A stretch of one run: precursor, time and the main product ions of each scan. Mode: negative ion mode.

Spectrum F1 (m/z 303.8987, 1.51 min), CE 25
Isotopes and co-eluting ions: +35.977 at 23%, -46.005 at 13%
mz <- c(86.0432, 93.3084, 93.3144, 97.4807, 110.7203, 116.9263, 211.4715)
intensity <- c(648, 905, 803, 826, 705, 999, 733)

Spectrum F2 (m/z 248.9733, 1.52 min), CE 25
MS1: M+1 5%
mz <- c(248.9194, 248.9314, 248.9731, 249.0159, 249.0268)
intensity <- c(7, 5, 999, 6, 8)

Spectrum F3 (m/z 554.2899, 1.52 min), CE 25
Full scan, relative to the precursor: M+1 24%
mz <- c(189.9655, 237.1887, 329.2472, 341.9428, 393.3065)
intensity <- c(200, 194, 999, 185, 203)

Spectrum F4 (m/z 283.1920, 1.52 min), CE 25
mz <- c(146.1508, 283.1923)
intensity <- c(281, 999)

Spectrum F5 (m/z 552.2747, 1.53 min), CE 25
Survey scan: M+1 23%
mz <- c(177.1118, 207.9579, 267.2340, 405.9384, 425.4646)
intensity <- c(783, 999, 998, 866, 881)

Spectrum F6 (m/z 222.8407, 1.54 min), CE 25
mz <- c(99.9245, 109.8746, 148.1500, 190.8878, 199.8505, 207.0589, 215.0377, 222.8404)
intensity <- c(213, 20, 22, 22, 373, 22, 25, 999)

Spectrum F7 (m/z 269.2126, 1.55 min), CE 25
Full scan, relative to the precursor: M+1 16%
mz <- c(87.8705, 121.9234, 269.2121)
intensity <- c(71, 62, 999)

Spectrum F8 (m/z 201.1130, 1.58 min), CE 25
mz <- c(75.0067, 97.0279, 99.9244, 100.9245, 115.9194, 139.1122, 201.1126)
intensity <- c(23, 23, 999, 65, 28, 52, 196)

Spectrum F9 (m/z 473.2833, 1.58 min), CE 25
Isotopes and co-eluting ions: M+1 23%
mz <- c(100.9427, 116.0430, 298.0248, 395.0339, 473.2817)
intensity <- c(49, 48, 60, 58, 999)

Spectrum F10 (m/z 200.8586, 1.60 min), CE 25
mz <- c(99.9244, 139.1119, 200.8587)
intensity <- c(195, 11, 999)

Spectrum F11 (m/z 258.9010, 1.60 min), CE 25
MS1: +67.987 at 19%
mz <- c(99.9245, 200.8583, 215.8159)
intensity <- c(186, 999, 16)

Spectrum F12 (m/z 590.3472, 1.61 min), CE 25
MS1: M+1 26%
mz <- c(79.0811, 81.9555, 250.1437, 266.7710, 273.1536, 288.1986, 305.2509, 312.1138)
intensity <- c(501, 610, 640, 600, 745, 642, 999, 643)

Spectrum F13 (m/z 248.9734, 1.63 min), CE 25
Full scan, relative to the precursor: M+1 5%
mz <- c(248.9193, 248.9731, 249.0158, 249.0266)
intensity <- c(7, 999, 6, 7)

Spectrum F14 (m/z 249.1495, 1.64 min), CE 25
mz <- c(248.9192, 248.9730, 249.0158, 249.0265)
intensity <- c(7, 999, 6, 7)

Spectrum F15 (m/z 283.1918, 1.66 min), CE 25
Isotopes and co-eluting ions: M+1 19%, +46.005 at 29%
mz <- c(83.0621, 158.1744, 191.1960, 283.1917)
intensity <- c(337, 331, 360, 999)

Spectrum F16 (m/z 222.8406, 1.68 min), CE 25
mz <- c(86.0641, 99.9245, 199.8505, 222.8404)
intensity <- c(27, 175, 373, 999)

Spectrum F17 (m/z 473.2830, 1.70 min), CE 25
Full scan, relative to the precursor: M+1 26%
mz <- c(97.8886, 104.9721, 335.7610, 371.1919, 407.1393, 433.7621, 437.7686, 473.2827)
intensity <- c(35, 32, 33, 38, 39, 42, 39, 999)

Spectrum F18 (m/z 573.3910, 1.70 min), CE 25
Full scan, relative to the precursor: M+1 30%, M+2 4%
mz <- c(219.1889, 237.7724, 288.2928, 308.3651, 320.8550, 513.3691)
intensity <- c(45, 43, 999, 50, 47, 343)

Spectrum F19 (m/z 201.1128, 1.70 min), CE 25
mz <- c(99.9244, 100.9243, 115.9193, 116.9276, 139.1121, 183.1020, 201.1128)
intensity <- c(999, 62, 28, 25, 60, 33, 204)

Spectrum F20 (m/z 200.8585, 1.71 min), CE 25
mz <- c(75.0068, 99.9244, 139.1120, 183.1022, 200.8587)
intensity <- c(5, 196, 12, 5, 999)

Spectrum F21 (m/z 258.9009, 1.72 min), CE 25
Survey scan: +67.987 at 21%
mz <- c(99.9244, 200.8584)
intensity <- c(181, 999)

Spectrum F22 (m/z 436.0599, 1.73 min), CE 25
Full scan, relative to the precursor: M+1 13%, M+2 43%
mz <- c(129.9766, 206.7620, 391.0621, 396.2224, 436.0618)
intensity <- c(145, 161, 999, 165, 260)

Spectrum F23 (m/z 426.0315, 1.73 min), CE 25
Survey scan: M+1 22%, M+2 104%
mz <- c(80.0067, 130.8932, 400.3073, 426.0313)
intensity <- c(84, 92, 86, 999)

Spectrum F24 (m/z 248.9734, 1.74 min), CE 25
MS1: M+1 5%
mz <- c(248.9192, 248.9730, 249.0159, 249.0264)
intensity <- c(7, 999, 6, 8)

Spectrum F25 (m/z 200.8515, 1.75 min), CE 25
mz <- c(99.9244, 115.9192, 139.1122, 157.0861, 183.1028)
intensity <- c(999, 27, 74, 37, 34)

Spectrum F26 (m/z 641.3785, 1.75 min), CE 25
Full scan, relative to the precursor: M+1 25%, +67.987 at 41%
mz <- c(112.9842, 198.0330, 389.2992, 390.9644, 492.8397, 511.5104)
intensity <- c(999, 218, 197, 225, 204, 211)

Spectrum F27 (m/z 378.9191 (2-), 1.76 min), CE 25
mz <- c(97.4752, 97.4817, 100.7458, 112.3916, 116.4450, 123.9123, 174.9552, 276.3055, 570.0876, 714.0894)
intensity <- c(205, 245, 129, 142, 125, 123, 999, 136, 152, 144)

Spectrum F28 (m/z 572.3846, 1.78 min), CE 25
mz <- c(86.0850, 129.9936, 259.2322, 287.2856, 298.9441, 332.9165, 378.8368, 404.3273, 512.3640, 526.8801)
intensity <- c(104, 102, 92, 999, 102, 109, 127, 102, 744, 127)

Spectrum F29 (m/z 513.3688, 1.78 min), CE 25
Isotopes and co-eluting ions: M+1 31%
mz <- c(78.9570, 168.0424, 224.0691, 242.0798, 288.2926, 513.3690)
intensity <- c(10, 11, 94, 25, 999, 256)

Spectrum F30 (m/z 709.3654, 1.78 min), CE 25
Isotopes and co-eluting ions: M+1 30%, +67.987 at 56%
mz <- c(112.9845, 180.9728, 623.9830, 682.0584)
intensity <- c(999, 84, 61, 64)

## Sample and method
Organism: Homo sapiens
Instrument: Thermo Q Exactive Orbitrap
Preparation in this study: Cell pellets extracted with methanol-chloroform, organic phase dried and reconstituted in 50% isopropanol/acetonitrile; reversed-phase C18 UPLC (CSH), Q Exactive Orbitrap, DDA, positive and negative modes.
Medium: DMEM with 10% fetal bovine serum
Genotype: STBD1 knockdown (shSTBD1)
Material: renal cancer cells
Strain: RCC4
Extract: methanol-chloroform lipid extraction
Method: negative ion mode
Project: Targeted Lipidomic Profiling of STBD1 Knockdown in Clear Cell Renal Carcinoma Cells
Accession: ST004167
